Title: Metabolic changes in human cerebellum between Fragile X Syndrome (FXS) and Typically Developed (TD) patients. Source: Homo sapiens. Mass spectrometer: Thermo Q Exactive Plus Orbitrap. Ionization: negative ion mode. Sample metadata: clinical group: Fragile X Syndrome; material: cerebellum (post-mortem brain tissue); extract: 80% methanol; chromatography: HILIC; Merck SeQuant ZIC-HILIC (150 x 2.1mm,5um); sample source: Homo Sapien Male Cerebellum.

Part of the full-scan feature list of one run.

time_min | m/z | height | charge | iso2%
1.89 | 786.531 | 2.3e5 | 1 | -
1.90 | 265.148 | 5.6e5 | 1 | 6
1.92 | 297.153 | 1.6e6 | 1 | 5
1.92 | 788.546 | 5.3e5 | 1 | 14
1.94 | 80.964 | 2.6e5 | - | -
1.97 | 227.201 | 1.5e7 | 1 | 1
1.99 | 374.245 | 9.4e5 | 1 | 3
2.02 | 134.894 | 3.8e5 | - | -
2.04 | 107.035 | 5.0e5 | - | -
2.06 | 568.269 | 4.2e5 | 1 | 7
2.06 | 80.964 | 2.4e5 | - | -
2.09 | 599.321 | 7.2e5 | 1 | 7
2.09 | 524.300 | 2.6e5 | 1 | 5
2.11 | 94.979 | 2.8e5 | - | -
2.19 | 556.326 | 2.7e5 | 1 | 6
2.21 | 129.091 | 4.1e5 | - | -
2.21 | 143.107 | 3.8e5 | - | -
2.24 | 132.056 | 5.1e5 | - | -
2.24 | 145.051 | 4.6e5 | - | -
2.24 | 109.040 | 4.2e5 | 1 | -
2.24 | 131.035 | 2.5e5 | - | -
2.24 | 171.067 | 2.3e5 | - | -
2.28 | 106.040 | 2.5e6 | 1 | -
2.28 | 734.914 | 7.5e5 | 2 | -
2.28 | 83.024 | 7.3e5 | - | -
2.28 | 107.035 | 7.0e5 | - | -
2.28 | 134.894 | 3.4e5 | - | -
2.28 | 91.029 | 2.4e5 | - | -
2.29 | 242.176 | 4.3e5 | 1 | -
2.31 | 771.932 | 2.9e5 | 2 | -
2.31 | 277.156 | 3.1e5 | 1 | -
2.36 | 243.171 | 9.7e5 | 1 | -
2.39 | 285.126 | 2.3e5 | 1 | -
2.41 | 263.140 | 4.4e5 | 1 | -
2.41 | 115.075 | 4.0e5 | - | -
2.41 | 836.454 | 3.8e5 | 2 | -
2.41 | 261.128 | 3.0e5 | 1 | 4
2.41 | 731.697 | 2.3e5 | 3 | -
2.41 | 229.156 | 1.9e6 | 1 | -
2.43 | 917.481 | 5.4e6 | 2 | -
2.43 | 931.497 | 2.8e6 | 2 | -
2.43 | 708.350 | 1.6e6 | 3 | -
2.43 | 717.694 | 1.0e6 | 3 | -
2.43 | 236.093 | 9.0e5 | 1 | -
2.43 | 202.108 | 7.7e5 | 1 | -
2.43 | 926.487 | 5.4e5 | 2 | -
2.43 | 133.991 | 3.3e5 | - | -
2.43 | 101.944 | 2.9e5 | - | -
2.43 | 102.000 | 2.7e5 | - | -
2.43 | 940.502 | 2.7e5 | 2 | -
2.43 | 722.354 | 2.6e5 | 3 | -
2.44 | 247.112 | 3.8e5 | 1 | 5
2.46 | 213.963 | 2.6e5 | - | -
2.50 | 106.040 | 1.7e6 | - | -
2.50 | 107.035 | 5.5e5 | - | -
2.50 | 129.091 | 4.1e5 | - | -
2.50 | 145.051 | 3.5e5 | - | -
2.63 | 107.035 | 2.5e5 | - | -
2.65 | 94.979 | 2.6e5 | 1 | -
2.67 | 129.091 | 4.2e5 | - | -
2.70 | 150.055 | 4.8e5 | 1 | -
2.70 | 134.894 | 3.0e5 | - | -
2.72 | 93.033 | 1.2e6 | - | -
2.75 | 91.021 | 2.6e5 | - | -
2.75 | 117.928 | 2.4e5 | - | -
2.85 | 106.040 | 2.8e6 | 1 | 2
2.85 | 107.035 | 8.9e5 | 1 | -
2.85 | 83.024 | 5.2e5 | - | -
2.85 | 145.051 | 4.8e5 | - | -
2.85 | 80.964 | 3.0e5 | - | -
2.85 | 148.051 | 2.8e5 | - | -
2.85 | 91.029 | 2.7e5 | - | -
2.85 | 120.056 | 2.5e5 | - | -
2.85 | 134.035 | 2.5e5 | - | -
2.85 | 171.067 | 2.4e5 | - | -
2.85 | 157.051 | 2.4e5 | - | -
2.85 | 131.035 | 2.4e5 | - | -
2.85 | 130.040 | 2.3e5 | - | -
2.94 | 107.035 | 9.1e5 | - | -
2.94 | 132.056 | 6.0e5 | - | -
2.94 | 129.091 | 4.3e5 | - | -
2.94 | 131.035 | 2.6e5 | - | -
2.97 | 80.964 | 2.6e5 | - | -
3.02 | 94.979 | 3.1e5 | - | -
3.02 | 134.894 | 2.8e5 | - | -
3.07 | 80.964 | 2.5e5 | - | -
3.09 | 146.965 | 3.1e5 | - | -
3.11 | 190.054 | 9.3e5 | 1 | -
3.19 | 121.028 | 3.1e5 | - | -
3.19 | 80.964 | 2.6e5 | - | -
3.21 | 129.091 | 4.7e5 | - | -
3.21 | 117.928 | 2.6e5 | - | -
3.24 | 121.040 | 4.2e5 | 1 | -
3.24 | 134.894 | 3.5e5 | - | -
3.28 | 93.033 | 1.3e6 | - | -
3.33 | 117.055 | 3.1e5 | - | -
3.36 | 106.040 | 5.2e5 | - | -
3.36 | 129.091 | 4.2e5 | - | -
3.38 | 133.991 | 2.3e5 | - | -
3.41 | 94.979 | 3.2e5 | - | -
3.41 | 143.107 | 2.7e5 | 1 | -
3.43 | 230.013 | 8.2e5 | 1 | 4
3.43 | 201.124 | 7.0e5 | 1 | -
3.48 | 83.024 | 6.3e5 | - | -
3.48 | 109.040 | 5.7e5 | - | -
3.48 | 132.056 | 4.1e5 | 1 | -
3.48 | 91.029 | 3.1e5 | - | -
3.48 | 221.093 | 2.8e5 | - | -
3.48 | 148.051 | 2.5e5 | - | -
3.48 | 92.024 | 2.4e5 | - | -
3.48 | 136.051 | 2.3e5 | - | -
3.48 | 134.035 | 2.3e5 | - | -
3.50 | 129.091 | 4.4e5 | - | -
3.53 | 107.035 | 4.5e5 | - | -
3.53 | 134.894 | 3.4e5 | - | -
3.55 | 183.066 | 4.6e5 | 1 | -
3.63 | 115.075 | 3.9e5 | - | -
3.65 | 231.135 | 6.1e5 | - | -
3.65 | 129.091 | 4.5e5 | - | -
3.65 | 83.024 | 3.1e5 | - | -
3.65 | 146.024 | 2.6e5 | - | -
3.67 | 133.991 | 2.6e5 | - | -
3.75 | 94.979 | 3.0e5 | - | -
3.82 | 129.091 | 4.4e5 | - | -
3.85 | 177.022 | 2.3e5 | 1 | -
3.89 | 107.035 | 7.0e5 | 1 | -
3.92 | 106.040 | 2.3e6 | 1 | 1
3.92 | 109.040 | 4.7e5 | - | -
3.92 | 145.051 | 4.1e5 | - | -
3.92 | 111.019 | 2.4e5 | - | -
4.02 | 107.035 | 3.6e5 | - | -
4.04 | 111.019 | 1.1e6 | 1 | -
4.04 | 134.894 | 3.8e5 | - | -
4.04 | 80.964 | 3.0e5 | - | -
4.09 | 187.108 | 1.3e6 | 1 | -
4.11 | 133.991 | 2.6e5 | - | -
4.14 | 107.035 | 4.1e5 | - | -
4.14 | 109.040 | 3.1e5 | - | -
4.14 | 80.964 | 2.6e5 | - | -
4.14 | 132.056 | 2.4e5 | - | -
4.16 | 134.894 | 4.2e5 | - | -
4.19 | 129.091 | 4.8e5 | - | -
4.24 | 103.039 | 5.7e5 | 1 | -
4.26 | 83.024 | 4.7e5 | - | -
4.26 | 115.075 | 4.4e5 | - | -
4.26 | 89.023 | 2.5e5 | - | -
4.28 | 217.119 | 1.8e6 | 1 | -
4.29 | 317.045 | 3.1e5 | 1 | -
4.36 | 258.146 | 7.3e5 | - | -
4.38 | 129.091 | 4.5e5 | - | -
4.46 | 134.894 | 4.2e5 | - | -
4.48 | 134.046 | 4.2e5 | 1 | -
4.53 | 129.091 | 4.7e5 | - | -
4.60 | 218.103 | 4.7e6 | 1 | -
4.60 | 166.053 | 1.3e6 | - | -
4.60 | 318.029 | 9.9e5 | 1 | 2
4.60 | 281.099 | 5.2e5 | 1 | 2
4.65 | 80.964 | 2.6e5 | - | -
4.65 | 111.019 | 2.3e5 | - | -
4.67 | 112.050 | 2.9e6 | 1 | -
4.67 | 129.091 | 4.9e5 | - | -
4.67 | 82.953 | 2.3e5 | - | -
4.72 | 134.894 | 4.8e5 | - | -
4.72 | 130.050 | 2.5e5 | - | -
4.77 | 129.091 | 4.4e5 | - | -
4.77 | 166.017 | 2.6e5 | - | -
4.79 | 107.035 | 7.0e5 | - | -
4.79 | 83.024 | 5.4e5 | - | -
4.79 | 145.051 | 4.6e5 | - | -
4.79 | 181.050 | 2.7e5 | - | -
4.79 | 91.029 | 2.6e5 | - | -
4.82 | 133.991 | 4.2e5 | - | -
4.82 | 114.933 | 2.4e5 | - | -
4.84 | 111.019 | 2.8e6 | 1 | 1
4.84 | 134.894 | 5.6e5 | - | -
4.84 | 173.092 | 3.6e5 | - | -
4.87 | 164.071 | 5.0e6 | 1 | -
4.87 | 306.058 | 3.3e6 | 1 | 2
4.87 | 243.062 | 2.5e6 | 1 | -
4.87 | 129.091 | 5.0e5 | - | -
4.87 | 360.998 | 6.1e5 | 1 | 1
4.87 | 342.988 | 2.6e5 | 1 | -
4.87 | 408.142 | 2.3e5 | 1 | 3
4.89 | 80.964 | 2.9e5 | - | -
4.91 | 166.053 | 1.2e6 | - | -
4.91 | 109.040 | 4.5e5 | - | -
4.91 | 89.023 | 2.9e5 | - | -
4.94 | 245.078 | 2.9e5 | 1 | -
4.96 | 135.030 | 4.7e5 | - | -
4.99 | 94.979 | 4.4e5 | - | -
4.99 | 103.039 | 4.1e5 | - | -
4.99 | 133.991 | 3.6e5 | - | -
5.04 | 89.023 | 1.9e6 | - | -
5.04 | 129.091 | 5.1e5 | - | -
5.06 | 143.107 | 2.7e5 | - | -
5.11 | 133.991 | 3.1e5 | - | -
5.11 | 293.052 | 3.8e5 | 1 | -
5.13 | 135.030 | 7.5e6 | 1 | -
5.13 | 234.956 | 1.8e6 | - | -
5.13 | 106.040 | 1.0e6 | - | -
